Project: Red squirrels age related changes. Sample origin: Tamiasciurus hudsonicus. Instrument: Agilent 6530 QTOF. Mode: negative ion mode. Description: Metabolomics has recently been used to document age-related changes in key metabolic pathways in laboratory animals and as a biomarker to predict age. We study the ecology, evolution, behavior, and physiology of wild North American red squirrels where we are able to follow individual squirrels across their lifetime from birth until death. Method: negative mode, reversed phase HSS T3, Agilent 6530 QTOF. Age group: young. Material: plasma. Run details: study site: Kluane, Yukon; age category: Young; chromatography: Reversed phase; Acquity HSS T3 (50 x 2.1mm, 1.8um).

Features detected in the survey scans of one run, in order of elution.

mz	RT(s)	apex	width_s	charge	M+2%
411.237	814	4.5e3	5	1	-
313.118	815	1.3e3	5	-	-
405.192	815	4.8e3	5	1	-
422.182	816	1.6e3	5	-	-
423.166	816	6.4e3	9	1	9
329.099	816	1.7e3	4	1	-
313.120	816	1.5e3	4	-	-
413.182	817	1.8e3	6	1	-
217.864	818	1.2e3	34	-	-
265.851	818	1.4e3	22	-	-
169.086	819	2.5e3	6	-	-
173.118	820	1.9e3	4	-	-
171.102	820	1.7e3	5	-	-
242.946	820	1.4e3	5	-	-
127.112	821	1.5e3	6	-	-
513.270	821	1.5e3	6	1	-
429.213	822	2.1e3	5	-	-
411.203	823	4.1e3	6	1	-
217.047	823	2.8e3	5	-	-
149.060	824	2.4e3	6	-	-
311.900	824	2.3e3	7	-	-
309.902	824	2.2e3	7	-	-
279.018	824	2.2e3	5	-	-
185.118	826	2.6e3	6	-	-
387.203	829	1.6e3	6	1	-
242.947	829	1.6e3	10	-	-
219.849	829	1.2e3	5	-	-
92.928	829	1.2e3	8	-	-
277.107	830	1.5e3	6	1	-
277.109	830	1.9e3	6	1	-
957.969	832	1.4e3	130	-	-
303.144	833	1.6e3	6	-	-
236.078	833	2.0e3	18	-	-
290.143	833	1.6e3	6	-	-
385.186	835	1.4e3	6	-	-
217.863	840	1.2e3	6	-	-
493.153	842	1.6e3	6	1	-
475.194	842	1.1e3	4	1	-
242.944	842	1.9e3	14	-	-
331.191	842	1.6e3	5	-	-
